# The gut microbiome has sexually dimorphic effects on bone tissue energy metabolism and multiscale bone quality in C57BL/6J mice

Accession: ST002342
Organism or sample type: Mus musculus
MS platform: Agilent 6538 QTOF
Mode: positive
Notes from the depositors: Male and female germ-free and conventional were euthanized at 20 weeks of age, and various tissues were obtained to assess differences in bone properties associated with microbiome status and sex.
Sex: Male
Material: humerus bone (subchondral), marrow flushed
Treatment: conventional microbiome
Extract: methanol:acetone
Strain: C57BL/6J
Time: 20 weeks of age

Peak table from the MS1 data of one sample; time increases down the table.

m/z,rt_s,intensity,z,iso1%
262.129,10,2.0e3,-,-
134.093,11,6.4e3,-,-
121.086,11,6.3e3,-,-
122.141,11,5.4e3,-,-
702.850,11,4.7e3,-,-
198.121,11,2.4e3,-,-
355.141,11,1.9e3,-,-
289.155,11,1.7e3,-,-
171.182,11,1.5e3,-,-
634.865,13,4.9e3,-,-
120.983,13,4.9e3,-,-
838.824,13,3.8e3,-,-
305.148,13,3.5e3,-,-
101.114,13,3.1e3,-,-
243.936,13,3.0e3,-,-
135.102,13,2.8e3,-,-
104.954,13,2.6e3,-,-
298.016,13,2.6e3,-,-
389.243,13,1.8e3,-,-
191.024,13,1.8e3,-,-
447.894,13,1.7e3,-,-
227.158,13,1.7e3,-,-
226.210,13,1.6e3,-,-
608.866,13,1.6e3,-,-
651.855,13,1.5e3,-,-
676.854,13,1.1e3,-,-
108.077,14,9.8e3,-,-
137.110,14,8.8e3,-,-
498.891,14,6.2e3,-,-
144.977,14,5.0e3,-,-
111.088,14,4.3e3,-,-
770.841,14,3.5e3,-,-
215.139,14,2.3e3,-,-
252.959,14,1.9e3,-,-
133.956,14,1.6e3,-,-
162.047,15,7.1e3,-,-
184.972,15,7.0e3,-,-
566.880,15,6.4e3,-,-
123.135,15,3.3e3,-,-
204.053,15,2.2e3,-,-
200.945,15,1.9e3,-,-
124.148,15,1.1e3,-,-
102.208,15,1.1e3,-,-
107.070,17,2.4e3,-,-
274.058,17,2.4e3,-,-
227.950,17,2.3e3,-,-
349.176,17,1.9e3,-,-
166.128,17,1.7e3,-,-
315.088,17,1.3e3,-,-
317.116,17,1.3e3,-,-
430.908,18,9.1e3,-,-
161.013,18,3.1e3,-,-
146.978,18,3.0e3,-,-
128.140,18,2.5e3,-,-
126.969,18,2.4e3,-,-
245.095,18,2.1e3,-,-
152.115,18,1.8e3,-,-
146.999,18,1.8e3,-,-
311.002,18,1.7e3,-,-
198.993,18,1.6e3,-,-
261.128,20,9.0e3,-,-
362.924,20,8.2e3,-,-
134.016,20,5.9e3,-,-
256.957,20,3.6e3,-,-
133.980,20,2.3e3,-,-
312.033,20,2.2e3,-,-
178.154,20,1.5e3,-,-
437.190,20,1.5e3,-,-
120.078,20,1.4e3,-,-
227.021,20,1.4e3,-,-
138.101,21,9.4e3,-,-
231.053,21,4.9e3,-,-
298.965,21,4.2e3,-,-
139.121,21,4.1e3,-,-
176.141,21,3.4e3,-,-
190.039,21,2.8e3,-,-
122.160,21,2.7e3,-,-
295.147,21,2.6e3,-,-
291.116,22,3.5e3,-,-
216.918,22,2.7e3,-,-
213.007,22,2.7e3,-,-
177.010,22,1.6e3,-,-
130.155,24,4.9e3,-,-
107.965,24,4.3e3,-,-
268.958,24,2.9e3,-,-
104.958,24,2.3e3,-,-
245.106,24,1.8e3,-,-
719.843,24,1.4e3,-,-
164.139,25,3.3e3,-,-
298.022,25,2.3e3,-,-
269.985,25,1.9e3,-,-
165.009,25,1.8e3,-,-
367.030,25,1.2e3,-,-
175.118,25,1.2e3,-,-
906.813,26,2.6e3,-,-
203.061,26,1.7e3,-,-
323.039,26,1.3e3,-,-
151.126,28,3.1e3,-,-
230.979,28,1.7e3,-,-
583.873,28,1.3e3,-,-
231.058,29,3.7e3,-,-
131.959,29,3.1e3,-,-
291.110,29,2.7e3,-,-
160.031,29,2.5e3,-,-
176.035,29,2.2e3,-,-
296.990,29,1.5e3,-,-
174.993,29,1.4e3,-,-
162.992,30,9.3e3,-,-
118.120,30,4.2e3,-,-
319.145,30,3.1e3,-,-
431.060,30,2.7e3,-,-
217.077,30,2.7e3,-,-
136.045,30,1.9e3,-,-
189.044,30,1.2e3,-,-
217.097,32,7.2e3,-,-
176.062,32,5.6e3,-,-
175.030,32,4.9e3,-,-
245.095,32,2.4e3,-,-
515.882,32,1.5e3,-,-
184.977,33,7.3e3,-,-
188.026,33,3.2e3,-,-
702.859,33,2.8e3,-,-
204.058,33,2.5e3,-,-
233.072,33,2.4e3,-,-
215.119,33,2.0e3,-,-
215.139,33,1.6e3,-,-
329.100,33,9.8e2,-,-
288.150,35,2.1e3,-,-
240.171,35,1.1e3,-,-
198.988,36,1.2e3,-,-
474.934,36,1.0e3,-,-
132.984,37,8.5e3,-,-
203.026,37,1.6e3,-,-
255.054,39,3.9e3,-,-
254.244,39,1.5e3,-,-
267.113,39,1.4e3,-,-
311.923,39,1.2e3,-,-
295.087,40,6.8e3,-,-
113.105,40,1.8e3,-,-
189.010,40,1.6e3,-,-
268.257,40,1.5e3,-,-
366.956,40,1.4e3,-,-
373.225,40,1.3e3,-,-
367.030,40,1.0e3,-,-
289.119,41,2.5e3,-,-
178.154,41,1.4e3,-,-
217.103,43,6.6e3,-,-
305.154,43,4.3e3,-,-
104.104,43,3.1e3,-,-
106.062,43,2.4e3,-,-
369.258,43,1.7e3,-,-
126.969,43,1.7e3,-,-
323.039,43,1.5e3,-,-
162.008,44,2.2e3,-,-
133.956,44,1.4e3,-,-
212.140,47,7.8e3,-,-
192.155,48,2.8e3,-,-
667.360,50,6.8e3,-,-
413.261,50,6.2e3,-,-
710.384,51,9.6e3,-,-
576.326,51,8.0e3,-,-
842.565,94,9.8e3,-,-
363.189,97,9.4e3,-,-
257.097,101,9.3e3,-,-
289.155,101,8.7e3,-,-
869.476,112,8.3e3,-,-
839.580,112,7.6e3,-,-
748.536,114,7.1e3,-,-
776.568,116,9.3e3,-,-
870.596,118,9.6e3,-,-
385.137,118,9.4e3,-,-
882.602,118,7.9e3,-,-
170.114,119,9.3e3,-,-
354.958,124,9.2e3,-,-
123.154,131,8.9e3,-,-
139.104,131,7.4e3,-,-
116.106,134,9.7e3,-,-
628.336,134,7.4e3,-,-
204.118,134,7.1e3,-,-
284.179,135,7.9e3,-,-
388.935,135,6.9e3,-,-
529.294,137,8.5e3,-,-
641.323,137,6.6e3,-,-
305.434,137,5.6e3,-,-
991.605,138,9.8e3,-,-
345.902,144,8.0e3,-,-
464.885,145,8.6e3,-,-
481.879,145,7.5e3,-,-
413.891,145,7.2e3,-,-
549.861,145,6.6e3,-,-
175.952,146,9.5e3,-,-
326.373,146,8.8e3,-,-
561.239,146,8.4e3,-,-
532.877,146,5.5e3,-,-
551.305,148,8.9e3,-,-
305.081,149,9.5e3,-,-
270.311,149,9.4e3,-,-
389.175,149,7.9e3,-,-
344.222,150,9.7e3,-,-
123.939,150,8.0e3,-,-
447.894,152,8.5e3,-,-
430.908,156,7.8e3,-,-
1021.617,156,7.3e3,-,-
324.241,157,7.7e3,-,-
242.277,157,7.5e3,-,-
456.762,161,8.2e3,-,-
358.222,163,8.6e3,-,-
449.021,164,8.2e3,-,-
217.103,167,8.2e3,-,-
1037.587,171,9.4e3,-,-
599.259,171,7.4e3,-,-
541.841,172,9.2e3,-,-
460.307,174,9.7e3,-,-
495.827,174,9.0e3,-,-
217.097,175,8.8e3,-,-
505.219,176,7.9e3,-,-
517.835,176,7.4e3,-,-
139.100,179,9.4e3,-,-
508.774,180,9.1e3,2,58
477.226,180,7.7e3,-,-
170.114,180,6.1e3,-,-
260.050,182,9.2e3,-,-
332.325,183,6.3e3,-,-
627.308,184,8.1e3,-,-
379.188,186,6.7e3,-,-
217.103,190,8.5e3,-,-
504.328,190,8.2e3,-,-
146.014,190,6.4e3,-,-
503.235,190,5.7e3,-,-
212.997,191,9.1e3,-,-
104.165,193,8.1e3,-,-
135.001,193,8.1e3,-,-
521.252,194,9.8e3,-,-
217.097,195,7.3e3,-,-
270.975,195,5.7e3,-,-
573.840,197,7.2e3,-,-
603.335,198,8.1e3,2,62
423.211,198,7.2e3,-,-
609.244,199,7.2e3,-,-
671.337,199,5.0e3,-,-
178.117,199,3.8e3,-,-
131.959,201,8.1e3,-,-
604.318,201,5.1e3,-,-
551.820,202,5.4e3,-,-
122.923,202,5.3e3,-,-
548.353,203,9.7e3,-,-
106.948,203,6.8e3,-,-
430.908,205,8.0e3,-,-
200.950,205,7.5e3,-,-
446.879,205,5.8e3,-,-
556.856,205,5.2e3,-,-
540.878,205,4.8e3,-,-
172.130,206,9.6e3,-,-
217.051,206,7.8e3,-,-
164.139,206,7.6e3,-,-
147.087,206,7.4e3,-,-
139.125,206,6.1e3,-,-
140.103,206,5.0e3,-,-
452.210,208,7.9e3,-,-
595.349,208,7.7e3,-,-
176.141,208,6.8e3,-,-
127.118,208,5.7e3,-,-
232.891,209,7.8e3,-,-
154.120,210,6.2e3,-,-
132.099,210,5.2e3,-,-
200.162,210,4.2e3,-,-
107.070,212,5.7e3,-,-
272.787,212,5.5e3,-,-
135.102,212,5.3e3,-,-
262.196,213,8.2e3,-,-
106.062,213,4.7e3,-,-
270.792,213,3.9e3,-,-
152.102,213,3.6e3,-,-
448.660,213,2.8e3,-,-
288.765,214,7.0e3,-,-
122.160,214,5.1e3,-,-
286.765,214,4.9e3,-,-
580.315,214,3.6e3,-,-
290.760,214,3.6e3,-,-
420.654,216,4.1e3,-,-
846.325,216,3.2e3,-,-
166.119,216,3.2e3,-,-
798.399,216,2.4e3,-,-
304.735,217,9.4e3,-,-
365.100,217,6.3e3,-,-
430.685,217,4.0e3,-,-
422.653,217,3.8e3,-,-
170.850,217,3.2e3,-,-
830.355,217,3.0e3,-,-
302.741,218,5.6e3,-,-
627.265,218,4.4e3,-,-
438.624,218,3.8e3,-,-
446.658,218,2.8e3,-,-
306.736,220,5.5e3,-,-
246.780,220,4.7e3,-,-
318.716,220,4.2e3,-,-
432.679,220,2.7e3,-,-
381.073,221,5.9e3,-,-
320.712,221,5.2e3,-,-
322.708,221,4.1e3,-,-
132.135,221,3.9e3,-,-
254.810,223,6.7e3,-,-
188.031,225,5.9e3,-,-
104.659,227,7.9e3,-,-
104.630,227,7.9e3,-,-
243.177,227,7.5e3,-,-
104.723,227,6.1e3,-,-
105.254,227,3.3e3,-,-
104.669,228,7.4e3,-,-
284.044,228,6.7e3,-,-
104.701,228,6.3e3,-,-
105.179,228,6.2e3,-,-
104.744,228,5.8e3,-,-
104.794,228,4.9e3,-,-
104.830,228,4.6e3,-,-
184.089,229,8.1e3,-,-
1169.666,229,5.0e3,-,-
146.115,229,4.2e3,-,-
604.318,231,9.1e3,-,-
602.328,231,8.2e3,2,73
586.354,231,7.6e3,-,-
256.807,231,6.2e3,-,-
1165.695,231,4.3e3,-,-
134.028,232,6.1e3,-,-
238.836,232,5.1e3,-,-
681.323,233,4.5e3,-,-
248.866,235,9.5e3,-,-
229.149,235,7.0e3,-,-
103.036,235,5.3e3,-,-
152.115,235,4.2e3,-,-
193.159,235,3.8e3,-,-
264.839,238,9.0e3,-,-
225.985,238,8.7e3,-,-
328.053,238,5.3e3,-,-
250.862,238,4.1e3,-,-
272.178,239,6.7e3,-,-
358.044,239,5.4e3,-,-
242.922,239,5.3e3,-,-
210.013,239,5.0e3,-,-
139.121,239,3.5e3,-,-
610.352,240,9.3e3,-,-
626.829,240,7.5e3,-,-
326.097,240,7.2e3,-,-
608.369,242,6.5e3,-,-
222.164,242,5.9e3,-,-
103.127,242,4.4e3,-,-
294.221,243,9.0e3,-,-
553.881,244,7.1e3,-,-
114.062,244,7.0e3,-,-
464.015,244,6.9e3,-,-
604.959,246,9.1e3,-,-
276.082,246,7.8e3,-,-
876.968,246,7.7e3,-,-
952.880,246,7.6e3,-,-
854.987,246,7.5e3,-,-
767.927,246,6.4e3,-,-
620.931,246,6.2e3,-,-
700.869,246,5.7e3,-,-
497.921,247,9.8e3,-,-
920.930,247,9.3e3,-,-
171.979,247,9.3e3,-,-
628.938,247,8.0e3,-,-
751.955,247,6.7e3,-,-
310.971,247,6.7e3,-,-
914.922,247,6.7e3,-,-
108.008,247,5.5e3,-,-
537.906,248,7.9e3,-,-
123.135,250,4.6e3,-,-
406.881,251,8.0e3,-,-
632.370,253,5.9e3,-,-
374.934,254,4.4e3,-,-
413.063,257,4.6e3,-,-
390.906,258,9.3e3,-,-
288.174,258,6.3e3,-,-
457.967,259,6.8e3,-,-
170.986,259,5.5e3,-,-
186.960,259,4.4e3,-,-
480.948,259,4.0e3,-,-
420.012,261,6.6e3,-,-
398.027,261,5.7e3,-,-
362.685,262,8.5e3,-,-
654.379,262,4.5e3,-,-
563.911,262,4.3e3,-,-
122.160,262,3.6e3,-,-
662.366,263,9.8e3,2,74
370.175,263,9.3e3,-,-
104.317,263,8.4e3,-,-
416.910,263,7.1e3,-,-
384.967,263,5.1e3,-,-
547.930,263,4.1e3,-,-
121.086,265,9.7e3,-,-
111.088,265,7.1e3,-,-
327.877,266,4.3e3,-,-
757.353,267,7.9e3,-,-
305.957,267,5.5e3,-,-
176.141,269,3.9e3,-,-
106.062,270,4.8e3,-,-
557.841,270,3.0e3,-,-
269.917,272,5.7e3,-,-
128.140,272,3.9e3,-,-
